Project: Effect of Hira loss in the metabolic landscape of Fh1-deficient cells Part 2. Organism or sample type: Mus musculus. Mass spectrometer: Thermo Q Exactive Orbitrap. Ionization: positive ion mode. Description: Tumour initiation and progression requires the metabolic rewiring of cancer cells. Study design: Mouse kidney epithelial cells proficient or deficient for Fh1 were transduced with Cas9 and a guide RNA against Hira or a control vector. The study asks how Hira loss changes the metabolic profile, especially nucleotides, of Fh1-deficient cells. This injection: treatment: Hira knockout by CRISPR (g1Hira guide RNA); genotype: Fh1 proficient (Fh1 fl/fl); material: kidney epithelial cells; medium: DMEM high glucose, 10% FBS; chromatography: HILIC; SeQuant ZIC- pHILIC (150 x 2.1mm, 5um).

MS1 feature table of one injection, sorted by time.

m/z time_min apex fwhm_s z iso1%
204.087 8.58 3.9e5 19 - -
212.081 8.58 2.8e5 10 - -
139.050 8.58 1.4e5 44 - -
328.153 8.58 1.1e5 18 - -
132.065 8.60 5.6e5 10 - -
86.060 8.60 5.3e5 15 - -
114.091 8.62 1.2e6 11 - -
88.076 8.62 6.4e5 5 - -
118.069 8.62 4.2e5 16 - -
256.165 8.62 1.9e5 47 - -
190.050 8.62 1.2e5 58 - -
156.138 8.62 1.0e5 24 - -
276.196 8.64 4.8e5 58 - -
212.008 8.64 1.8e5 13 - -
405.172 8.68 1.6e5 38 - -
151.032 8.68 1.0e5 59 - -
98.984 8.70 6.2e5 11 - -
141.113 8.70 6.1e5 78 - -
124.087 8.70 4.7e5 11 1 10
253.179 8.70 1.2e5 50 - -
297.148 8.70 1.1e5 48 - -
88.076 8.72 6.7e5 5 - -
197.103 8.75 6.1e5 18 1 8
144.982 8.75 5.2e5 33 - -
440.206 8.75 2.2e5 48 1 27
246.181 8.75 1.4e5 25 - -
458.216 8.77 3.2e5 13 - -
204.098 8.77 2.8e5 20 - -
269.111 8.77 1.7e5 13 - -
123.040 8.77 1.0e5 29 - -
88.076 8.79 6.0e5 15 - -
212.126 8.79 2.7e5 10 - -
212.057 8.79 1.2e5 4 - -
90.055 8.81 6.5e5 14 - -
404.236 8.81 2.2e5 88 - -
786.163 8.81 2.1e5 15 1 43
322.154 8.83 1.3e5 58 - -
291.021 8.83 1.1e5 10 - -
86.060 8.85 5.9e5 15 - -
269.039 8.85 4.0e5 14 - -
480.127 8.85 3.4e5 13 - -
212.062 8.85 2.8e5 10 - -
212.009 8.85 2.5e5 9 - -
299.163 8.85 1.4e5 34 - -
98.984 8.87 7.1e5 24 - -
656.252 8.87 5.1e5 56 1 36
316.162 8.87 2.2e5 58 - -
240.170 8.87 1.1e5 54 - -
257.149 8.89 4.1e5 88 - -
117.091 8.89 1.7e5 104 - -
131.118 8.89 9.8e4 30 - -
391.174 8.91 5.3e5 13 1 17
342.202 8.91 3.8e5 55 - -
245.150 8.91 1.6e5 57 - -
472.208 8.91 1.3e5 30 - -
284.134 8.93 3.9e5 23 - -
127.087 8.93 2.0e5 60 - -
474.161 8.93 1.8e5 17 - -
256.090 8.93 1.3e5 10 - -
122.081 8.96 1.1e6 35 - -
171.076 8.96 5.4e5 16 - -
125.107 8.96 1.8e5 88 - -
425.214 8.96 1.8e5 23 - -
430.071 8.96 1.4e5 59 - -
279.118 8.96 1.3e5 14 - -
244.118 8.96 1.1e5 11 - -
212.054 8.96 1.1e5 20 - -
234.133 8.96 1.0e5 28 - -
202.069 8.98 3.3e5 17 - -
447.159 8.98 2.6e5 30 - -
383.204 8.98 1.5e5 25 - -
189.100 8.98 1.4e5 14 - -
329.159 8.98 1.3e5 6 - -
167.107 8.98 1.2e5 11 - -
252.188 8.98 1.2e5 17 - -
124.087 9.00 4.8e5 10 - -
617.219 9.00 1.1e5 16 - -
486.223 9.00 1.0e5 14 - -
136.076 9.02 7.9e5 10 - -
427.154 9.02 1.8e5 46 - -
472.240 9.02 1.2e5 17 - -
247.227 9.02 1.1e5 54 - -
277.199 9.02 1.1e5 54 - -
114.091 9.04 1.2e6 20 - -
344.091 9.04 5.4e5 14 1 20
134.081 9.04 5.2e5 16 - -
601.192 9.04 1.0e5 14 - -
189.123 9.04 1.0e5 29 - -
102.055 9.06 7.2e5 4 - -
88.076 9.06 6.0e5 5 - -
263.073 9.06 4.8e5 24 - -
332.005 9.06 3.4e5 90 - -
405.199 9.06 3.4e5 21 - -
596.216 9.06 2.8e5 14 1 44
445.666 9.06 1.7e5 20 - -
361.222 9.06 1.5e5 63 - -
292.096 9.06 1.0e5 11 - -
204.123 9.06 9.7e4 10 - -
216.066 9.08 9.0e5 20 - -
86.060 9.08 7.2e5 14 - -
146.081 9.08 3.9e5 16 - -
111.066 9.08 3.4e5 84 - -
129.066 9.08 2.4e5 25 - -
369.151 9.08 2.3e5 37 - -
257.124 9.08 1.9e5 15 - -
221.138 9.08 1.8e5 10 - -
565.123 9.08 1.5e5 12 - -
193.082 9.08 1.3e5 12 - -
186.221 9.08 1.2e5 12 - -
225.123 9.08 1.1e5 24 - -
226.107 9.08 1.1e5 12 - -
179.128 9.08 1.1e5 19 - -
372.232 9.08 9.8e4 23 - -
229.118 9.10 1.1e6 49 1 14
385.129 9.10 4.6e5 12 - -
297.117 9.10 2.4e5 16 - -
461.139 9.10 2.0e5 31 - -
432.068 9.10 1.6e5 55 - -
340.122 9.10 1.5e5 9 - -
210.197 9.10 1.5e5 7 - -
147.080 9.10 1.4e5 10 - -
226.180 9.10 1.1e5 35 - -
335.157 9.10 9.8e4 24 - -
146.980 9.12 2.4e5 73 - -
259.092 9.12 1.3e5 9 - -
208.170 9.12 1.0e5 14 - -
79.021 9.14 9.9e5 90 - -
148.097 9.14 8.9e5 14 - -
382.200 9.14 7.8e5 48 - -
424.186 9.14 4.0e5 58 - -
157.097 9.14 2.4e5 86 - -
234.087 9.14 1.7e5 15 - -
109.076 9.14 1.5e5 20 - -
286.139 9.14 1.5e5 17 - -
610.183 9.14 1.4e5 17 - -
172.110 9.14 1.2e5 10 - -
234.088 9.16 2.8e5 31 - -
252.048 9.16 2.5e5 29 - -
186.124 9.16 2.3e5 66 - -
209.069 9.16 1.5e5 25 - -
394.352 9.16 1.4e5 27 - -
212.134 9.16 1.3e5 11 - -
130.159 9.16 1.3e5 59 - -
505.143 9.16 1.2e5 16 - -
264.159 9.16 1.1e5 9 - -
168.077 9.18 6.6e5 12 - -
120.061 9.18 6.5e5 6 - -
212.064 9.18 4.2e5 21 - -
228.123 9.18 3.6e5 85 - -
196.073 9.18 1.8e5 16 - -
243.134 9.18 1.3e5 9 - -
276.107 9.18 1.2e5 29 - -
210.134 9.18 1.1e5 22 - -
203.223 9.18 1.1e5 16 - -
180.102 9.18 9.9e4 17 - -
120.061 9.20 1.0e6 9 - -
298.097 9.20 4.5e5 86 - -
212.177 9.20 3.5e5 26 - -
120.101 9.20 3.5e5 10 - -
212.069 9.20 2.2e5 12 - -
129.139 9.20 2.1e5 57 - -
89.060 9.20 1.6e5 14 - -
237.169 9.20 1.5e5 80 - -
210.170 9.20 1.4e5 27 - -
115.095 9.20 1.3e5 29 - -
251.175 9.20 1.2e5 15 - -
84.044 9.23 6.4e5 6 - -
234.108 9.23 3.2e5 12 - -
120.074 9.23 2.5e5 6 - -
126.091 9.23 1.8e5 34 - -
732.551 9.23 1.4e5 22 - -
450.060 9.23 1.4e5 16 - -
219.097 9.23 1.3e5 10 - -
189.087 9.23 1.2e5 29 - -
161.092 9.25 1.1e6 14 - -
213.094 9.25 1.0e6 44 - -
98.060 9.25 4.1e5 14 - -
502.275 9.25 3.9e5 15 1 43
149.117 9.25 3.6e5 497 - -
522.291 9.25 3.3e5 17 1 21
277.194 9.25 2.6e5 16 - -
421.200 9.25 2.4e5 10 - -
425.178 9.25 1.8e5 61 - -
524.215 9.25 1.6e5 11 - -
472.181 9.25 1.4e5 10 - -
94.065 9.25 1.4e5 12 - -
279.100 9.25 1.3e5 10 - -
354.284 9.25 1.3e5 15 - -
231.133 9.25 1.3e5 14 - -
114.091 9.27 1.2e6 15 - -
133.061 9.27 8.6e5 15 - -
391.101 9.27 7.1e5 21 - -
446.066 9.27 4.9e5 17 - -
155.043 9.27 3.2e5 12 - -
143.081 9.27 3.0e5 15 - -
394.189 9.27 2.4e5 36 - -
396.168 9.27 2.2e5 4 - -
162.076 9.27 2.2e5 49 - -
380.151 9.27 2.0e5 14 - -
219.047 9.27 1.9e5 14 - -
184.064 9.27 1.7e5 14 - -
505.221 9.27 1.6e5 16 - -
300.201 9.27 1.5e5 15 - -
198.185 9.27 1.4e5 71 - -
103.052 9.27 1.4e5 10 - -
521.336 9.27 1.4e5 7 - -
210.089 9.27 1.4e5 14 - -
331.153 9.29 9.5e5 15 - -
358.197 9.29 8.7e5 16 1 17
98.984 9.29 6.3e5 11 - -
144.982 9.29 5.4e5 46 - -
448.063 9.29 4.9e5 15 - -
125.071 9.29 3.5e5 15 - -
308.114 9.29 3.4e5 14 - -
406.131 9.29 3.1e5 32 - -
234.065 9.29 3.1e5 35 - -
97.076 9.29 2.8e5 12 - -
330.096 9.29 2.7e5 9 - -
89.071 9.29 2.0e5 19 - -
180.159 9.29 1.9e5 6 - -
422.126 9.29 1.6e5 12 - -
76.039 9.29 1.4e5 6 - -
164.029 9.29 1.2e5 20 - -
261.121 9.31 8.8e5 36 1 14
244.079 9.31 5.2e5 25 - -
120.051 9.31 3.5e5 14 - -
120.078 9.31 3.1e5 14 - -
176.092 9.31 2.9e5 17 - -
168.069 9.31 2.3e5 26 - -
251.054 9.31 2.3e5 27 - -
488.178 9.31 2.2e5 21 - -
399.600 9.31 1.9e5 10 - -
390.105 9.31 1.9e5 17 - -
100.112 9.31 1.7e5 25 - -
466.227 9.31 1.7e5 12 - -
116.107 9.31 1.5e5 5 - -
234.061 9.31 1.3e5 29 - -
275.103 9.33 9.4e5 35 - -
212.109 9.33 4.8e5 35 - -
212.011 9.33 4.0e5 36 - -
120.029 9.33 3.2e5 5 - -
270.148 9.33 2.8e5 29 - -
439.210 9.33 2.7e5 29 - -
354.035 9.33 2.4e5 15 - -
422.184 9.33 2.2e5 20 - -
283.101 9.33 1.8e5 12 - -
304.100 9.33 1.8e5 15 - -
410.183 9.33 1.6e5 16 - -
432.233 9.33 1.5e5 10 - -
392.105 9.33 1.5e5 10 - -
332.054 9.33 1.4e5 9 - -
492.117 9.33 1.3e5 22 - -
371.099 9.33 1.1e5 13 - -
227.139 9.33 1.1e5 31 - -
602.189 9.35 4.2e5 26 - -
212.180 9.35 3.9e5 40 - -
288.253 9.35 3.6e5 86 - -
120.102 9.35 3.5e5 12 - -
487.279 9.35 3.1e5 12 - -
160.097 9.35 2.8e5 86 - -
172.097 9.35 1.8e5 19 - -
327.141 9.35 1.6e5 6 - -
305.159 9.35 1.6e5 20 - -
330.073 9.35 1.5e5 16 - -
760.582 9.35 1.5e5 19 - -
317.173 9.35 1.3e5 9 - -
260.160 9.35 1.1e5 14 - -
88.076 9.37 7.1e5 19 - -
124.087 9.37 6.6e5 44 - -
339.621 9.37 4.5e5 35 - -
212.061 9.37 3.9e5 20 - -
212.124 9.37 3.5e5 11 - -
332.999 9.37 3.4e5 89 - -
282.118 9.37 2.1e5 15 - -
414.140 9.37 2.1e5 31 - -
115.075 9.37 1.7e5 16 - -
154.086 9.37 1.6e5 35 - -
173.117 9.37 1.3e5 11 - -
256.132 9.37 1.2e5 10 - -
221.063 9.37 1.1e5 9 - -
266.100 9.37 1.0e5 14 - -
378.133 9.39 3.3e5 37 - -
212.070 9.39 2.3e5 11 - -
246.181 9.39 2.0e5 10 - -
191.128 9.39 1.8e5 25 - -
383.116 9.39 1.5e5 13 - -
144.065 9.39 1.2e5 16 - -
109.101 9.39 1.1e5 6 - -
170.129 9.39 1.0e5 22 - -
212.087 9.41 1.1e6 35 - -
241.129 9.41 2.6e5 15 - -
234.067 9.41 2.5e5 10 - -
601.192 9.41 1.0e5 10 - -
88.076 9.43 7.3e5 8 - -
105.074 9.43 4.9e5 70 - -
570.180 9.43 3.7e5 6 - -
332.095 9.43 2.4e5 8 - -
405.200 9.43 2.2e5 13 - -
236.150 9.43 2.2e5 21 - -
349.099 9.43 2.2e5 8 - -
212.182 9.43 2.1e5 14 - -
222.997 9.43 1.9e5 5 - -
314.084 9.43 1.7e5 6 - -
244.118 9.43 1.3e5 11 - -
434.085 9.43 1.3e5 5 - -
202.180 9.43 1.3e5 31 - -
474.255 9.43 1.2e5 14 - -
519.178 9.43 1.2e5 17 - -
506.295 9.43 1.1e5 9 - -
178.071 9.43 1.1e5 8 - -
292.102 9.43 1.1e5 9 - -
384.221 9.43 1.1e5 9 - -
477.309 9.43 1.1e5 16 - -
86.060 9.45 9.3e5 22 - -
335.095 9.45 2.8e5 8 - -
359.091 9.45 2.6e5 5 - -
246.133 9.45 2.0e5 31 - -
245.113 9.45 1.7e5 10 - -
128.070 9.45 1.6e5 27 - -
252.188 9.45 1.2e5 16 - -
212.137 9.45 1.1e5 6 - -
441.155 9.45 1.0e5 10 - -
247.227 9.45 1.0e5 16 - -
212.052 9.45 9.7e4 13 - -
194.117 9.48 1.1e6 91 - -
308.091 9.48 6.7e5 30 - -
484.106 9.48 6.7e5 5 - -
560.205 9.48 3.6e5 11 - -
609.120 9.48 2.3e5 5 - -
346.031 9.48 2.3e5 16 - -
142.086 9.48 2.2e5 83 - -
212.112 9.48 2.2e5 11 - -
274.092 9.48 1.9e5 9 - -
101.071 9.48 1.7e5 13 - -
364.128 9.48 1.5e5 14 - -
103.131 9.48 1.5e5 6 - -
345.188 9.48 1.4e5 10 - -
316.162 9.48 1.4e5 13 - -
486.280 9.48 1.4e5 13 - -
142.123 9.48 1.4e5 21 - -
399.144 9.48 1.4e5 11 - -
430.072 9.48 1.2e5 9 - -
212.060 9.48 1.1e5 11 - -
87.278 9.48 1.0e5 10 - -
260.171 9.50 6.4e5 14 - -
148.004 9.50 5.0e5 15 - -
74.096 9.50 4.3e5 94 - -
245.080 9.50 4.2e5 10 - -
398.033 9.50 3.9e5 9 - -
201.016 9.50 3.7e5 12 - -
310.113 9.50 3.2e5 14 - -
174.992 9.50 3.0e5 89 - -
587.138 9.50 2.0e5 6 - -
205.118 9.50 1.9e5 10 - -
859.148 9.50 1.8e5 5 - -
177.055 9.50 1.7e5 10 - -
462.124 9.50 1.7e5 6 - -
401.214 9.50 1.7e5 9 - -
150.112 9.50 1.4e5 9 - -
274.187 9.50 1.1e5 9 - -
98.984 9.52 6.6e5 9 - -
495.109 9.52 4.9e5 9 - -
523.048 9.52 4.5e5 10 - -
247.129 9.52 2.7e5 7 - -
620.123 9.52 2.2e5 6 - -
276.196 9.52 2.1e5 11 - -
221.138 9.52 1.7e5 16 - -
407.151 9.52 1.7e5 5 - -
73.065 9.52 1.6e5 13 - -
224.128 9.52 1.4e5 22 - -
273.018 9.52 1.2e5 7 - -
712.152 9.52 1.1e5 5 - -
337.109 9.52 1.1e5 6 - -
146.081 9.54 4.6e5 14 - -
322.106 9.54 3.4e5 11 - -
191.102 9.54 3.4e5 9 - -
179.037 9.54 3.0e5 7 - -
648.062 9.54 2.3e5 6 - -
187.108 9.54 2.2e5 9 - -
265.085 9.54 2.1e5 9 - -
745.138 9.54 2.1e5 5 - -
215.023 9.54 1.4e5 17 - -
173.092 9.54 1.3e5 7 - -
86.060 9.56 1.2e6 12 - -
773.076 9.56 5.7e5 12 1 27
247.140 9.56 4.4e5 10 - -
126.017 9.56 3.3e5 6 - -
253.032 9.56 2.6e5 9 - -
333.150 9.56 1.5e5 9 - -
370.197 9.56 1.4e5 6 - -
386.146 9.56 1.1e5 17 - -
114.055 9.58 5.8e5 10 - -
626.080 9.58 5.0e5 9 - -
751.094 9.58 2.8e5 7 - -
125.983 9.58 1.8e5 5 - -
876.109 9.58 1.6e5 6 - -
501.065 9.60 8.6e5 11 - -
376.051 9.60 6.5e5 12 - -
715.127 9.60 2.3e5 8 - -
127.021 9.62 5.5e5 11 - -
